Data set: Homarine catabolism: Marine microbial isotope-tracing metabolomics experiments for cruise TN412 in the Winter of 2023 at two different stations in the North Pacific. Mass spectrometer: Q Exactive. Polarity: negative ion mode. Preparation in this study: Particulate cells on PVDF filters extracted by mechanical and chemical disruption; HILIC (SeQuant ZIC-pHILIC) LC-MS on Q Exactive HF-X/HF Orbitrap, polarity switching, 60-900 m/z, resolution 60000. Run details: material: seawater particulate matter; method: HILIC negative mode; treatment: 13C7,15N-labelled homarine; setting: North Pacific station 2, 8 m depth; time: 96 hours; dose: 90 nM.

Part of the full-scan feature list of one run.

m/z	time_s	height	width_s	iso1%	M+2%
61.027	266	6.1e4	14	-	-
82.048	266	4.8e4	13	-	-
213.074	266	1.5e5	11	-	-
114.935	266	5.1e4	6	-	-
135.067	267	3.6e5	73	-	-
202.073	267	3.0e5	9	-	-
160.062	267	2.3e5	5	-	-
84.019	267	2.0e5	6	-	-
94.040	267	1.5e5	6	-	-
179.057	267	1.5e5	4	-	-
127.050	267	1.4e5	6	-	-
239.105	267	1.3e5	16	-	-
146.054	267	1.3e5	11	-	-
149.082	267	1.2e5	5	-	-
227.105	267	1.1e5	13	-	-
215.105	267	9.6e4	6	-	-
112.039	267	9.5e4	21	-	-
112.051	267	9.2e4	5	-	-
176.057	267	8.9e4	6	-	-
99.055	267	8.7e4	22	-	-
139.062	267	8.4e4	10	-	-
159.030	267	8.4e4	16	-	-
151.050	267	8.3e4	6	-	-
207.088	267	8.3e4	33	-	-
154.061	267	8.2e4	9	-	-
199.062	267	8.1e4	15	-	-
197.083	267	7.9e4	72	-	-
141.066	267	7.6e4	16	-	-
217.084	267	7.4e4	6	-	-
257.116	267	7.3e4	12	-	-
179.093	267	6.3e4	25	-	-
182.047	267	6.3e4	37	-	-
223.073	267	6.0e4	6	-	-
108.044	267	5.4e4	53	-	-
149.054	267	5.4e4	31	-	-
149.035	267	5.4e4	9	-	-
226.073	267	5.4e4	26	-	-
192.089	267	5.3e4	10	-	-
148.070	267	5.0e4	18	-	-
144.043	267	4.9e4	6	-	-
110.975	271	2.9e5	15	-	-
114.935	271	8.4e4	7	-	-
153.055	271	5.6e4	15	-	-
122.071	272	1.3e5	31	-	-
132.019	274	6.6e4	37	-	-
473.283	274	4.9e4	7	-	-
190.018	276	6.0e4	11	-	-
68.024	277	5.6e4	7	-	-
61.001	278	4.1e5	28	-	-
89.013	278	2.5e5	27	-	-
131.060	278	8.7e4	7	-	-
223.074	278	7.9e4	11	-	-
61.027	278	7.6e4	48	-	-
82.953	279	5.3e5	11	-	-
61.017	279	2.3e5	7	-	-
115.050	279	8.2e4	94	-	-
137.071	279	7.3e4	39	-	-
116.034	279	5.9e4	33	-	-
187.073	280	8.8e4	20	-	-
147.056	280	7.8e4	14	-	-
189.089	280	7.6e4	18	-	-
251.105	280	6.7e4	55	-	-
84.950	281	1.9e5	12	-	-
73.016	281	8.1e4	14	-	-
114.935	281	6.7e4	10	-	-
158.035	282	6.3e4	29	-	-
135.944	283	1.7e5	138	-	-
269.116	283	5.1e4	16	-	-
112.985	284	7.8e4	8	-	-
72.992	284	5.6e4	41	-	-
184.007	284	5.1e4	12	-	-
174.078	286	1.9e5	36	-	-
162.030	286	5.5e4	18	-	-
168.059	286	5.1e4	10	-	-
188.057	287	1.3e5	26	-	-
235.121	287	9.2e4	20	-	-
252.100	287	8.4e4	22	-	-
199.062	287	7.0e4	61	-	-
176.094	287	6.5e4	76	-	-
126.066	287	5.0e4	6	-	-
135.038	288	5.3e4	29	-	-
218.068	288	5.0e4	11	-	-
214.081	290	1.3e5	20	-	-
114.935	290	7.3e4	38	-	-
170.047	290	6.3e4	18	-	-
97.003	291	6.1e4	16	-	-
97.040	292	3.0e5	59	-	-
119.060	292	2.5e5	27	-	-
84.044	292	1.5e5	84	-	-
119.035	292	9.2e4	56	-	-
93.028	292	9.1e4	26	-	-
224.094	292	6.8e4	17	-	-
242.105	292	6.6e4	44	-	-
172.070	292	6.5e4	17	-	-
107.060	292	6.5e4	31	-	-
108.032	292	6.3e4	62	-	-
152.082	292	5.7e4	20	-	-
135.019	292	5.6e4	25	-	-
115.014	292	5.5e4	6	-	-
164.057	292	4.8e4	28	-	-
